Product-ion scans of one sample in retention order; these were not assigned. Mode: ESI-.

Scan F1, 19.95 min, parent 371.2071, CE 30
50-100%: [59.014, 87.009]
10-50%: [147.977]

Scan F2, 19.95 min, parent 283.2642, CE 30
50-100%: [283.264]
0-10%: [283.198, 283.347]

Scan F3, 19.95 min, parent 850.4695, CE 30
50-100%: [101.923, 155.005, 229.100, 423.892]

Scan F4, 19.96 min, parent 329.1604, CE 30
50-100%: [59.014, 329.163]
10-50%: [63.081, 152.500]

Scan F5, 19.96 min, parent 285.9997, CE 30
50-100%: [59.014]
10-50%: [225.980, 234.786]

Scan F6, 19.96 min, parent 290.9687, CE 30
50-100%: [61.988]
10-50%: [59.014]
0-10%: [52.064, 69.985, 127.001, 204.039, 243.901]

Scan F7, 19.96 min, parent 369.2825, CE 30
50-100%: [369.284]
10-50%: [59.014, 99.009, 300.969]
0-10%: [78.014, 331.377]

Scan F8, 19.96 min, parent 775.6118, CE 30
50-100%: [305.249, 715.594]
10-50%: [306.254, 716.595]
0-10%: [107.103, 261.053, 303.231, 579.670]

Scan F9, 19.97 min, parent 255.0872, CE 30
50-100%: [255.233]
0-10%: [255.123, 255.162, 255.199]

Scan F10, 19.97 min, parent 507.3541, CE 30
50-100%: [59.014]
10-50%: [68.985, 112.985, 323.771]

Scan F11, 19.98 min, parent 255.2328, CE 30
50-100%: [255.233]
0-10%: [173.046]

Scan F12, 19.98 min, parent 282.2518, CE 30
50-100%: [282.252]
0-10%: [216.876]

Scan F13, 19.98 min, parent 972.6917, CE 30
50-100%: [111.471, 152.063, 211.914]

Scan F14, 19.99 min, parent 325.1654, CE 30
50-100%: [281.215]

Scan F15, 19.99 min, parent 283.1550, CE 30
50-100%: [283.264]
0-10%: [283.199, 283.347]

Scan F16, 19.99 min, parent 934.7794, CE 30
50-100%: [109.501, 166.853, 380.826, 425.999]

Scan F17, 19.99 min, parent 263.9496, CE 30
50-100%: [63.719, 93.295, 115.192, 161.733, 172.921]

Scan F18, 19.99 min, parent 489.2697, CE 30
50-100%: [59.014, 73.030, 112.928, 322.376]
10-50%: [71.975]

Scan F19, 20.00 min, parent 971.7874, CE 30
50-100%: [241.219, 255.235, 269.249, 637.089, 780.131]
10-50%: [153.900, 176.133]

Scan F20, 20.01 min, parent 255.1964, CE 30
50-100%: [255.200]
10-50%: [173.045]

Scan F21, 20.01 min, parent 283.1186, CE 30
50-100%: [283.264]
0-10%: [282.252, 283.198, 283.347]

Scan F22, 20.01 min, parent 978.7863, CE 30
50-100%: [279.233]
10-50%: [265.218, 267.234, 467.545, 563.080, 978.791]
0-10%: [397.177]

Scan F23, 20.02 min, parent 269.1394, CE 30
50-100%: [171.086]

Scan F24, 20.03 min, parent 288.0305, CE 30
50-100%: [59.014]
10-50%: [203.973, 227.973]
0-10%: [228.981]

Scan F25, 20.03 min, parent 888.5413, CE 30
50-100%: [98.008, 217.882, 375.652, 506.976, 776.975]

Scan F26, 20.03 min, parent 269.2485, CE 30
50-100%: [269.249]
10-50%: [59.014]

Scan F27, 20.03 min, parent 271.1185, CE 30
50-100%: [271.120]
10-50%: [211.920]

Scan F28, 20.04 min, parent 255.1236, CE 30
50-100%: [255.233]
0-10%: [255.122, 255.199]

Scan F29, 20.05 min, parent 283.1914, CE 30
50-100%: [283.264]
0-10%: [283.199, 283.347]

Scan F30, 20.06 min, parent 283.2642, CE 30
50-100%: [283.264]
0-10%: [283.198, 283.328, 283.347]

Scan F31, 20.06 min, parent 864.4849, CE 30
50-100%: [91.156, 114.603, 127.402, 612.828, 823.394]

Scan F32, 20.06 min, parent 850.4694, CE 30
50-100%: [99.242, 146.716, 178.803, 196.628]

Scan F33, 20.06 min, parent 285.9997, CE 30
50-100%: [59.014]
10-50%: [58.902, 60.006, 78.019, 114.062, 278.690]

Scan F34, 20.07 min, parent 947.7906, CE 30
50-100%: [126.020, 131.971, 245.504, 273.641, 439.146]

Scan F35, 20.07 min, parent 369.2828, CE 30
50-100%: [369.284]
10-50%: [59.014, 87.009, 99.009, 329.954]

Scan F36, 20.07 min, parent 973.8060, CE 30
50-100%: [121.475, 142.871, 396.881, 413.826]

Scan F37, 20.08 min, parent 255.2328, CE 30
50-100%: [255.233]
0-10%: [173.045]

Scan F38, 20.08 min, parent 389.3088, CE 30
50-100%: [59.014]

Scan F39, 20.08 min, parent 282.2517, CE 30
50-100%: [282.252]
0-10%: [68.958, 74.494, 83.406, 117.420, 201.027, 217.284]

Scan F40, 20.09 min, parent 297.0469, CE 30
50-100%: [297.048]
10-50%: [59.014, 155.830, 155.889]

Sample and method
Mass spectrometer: Thermo Orbitrap ID-X Tribrid
Run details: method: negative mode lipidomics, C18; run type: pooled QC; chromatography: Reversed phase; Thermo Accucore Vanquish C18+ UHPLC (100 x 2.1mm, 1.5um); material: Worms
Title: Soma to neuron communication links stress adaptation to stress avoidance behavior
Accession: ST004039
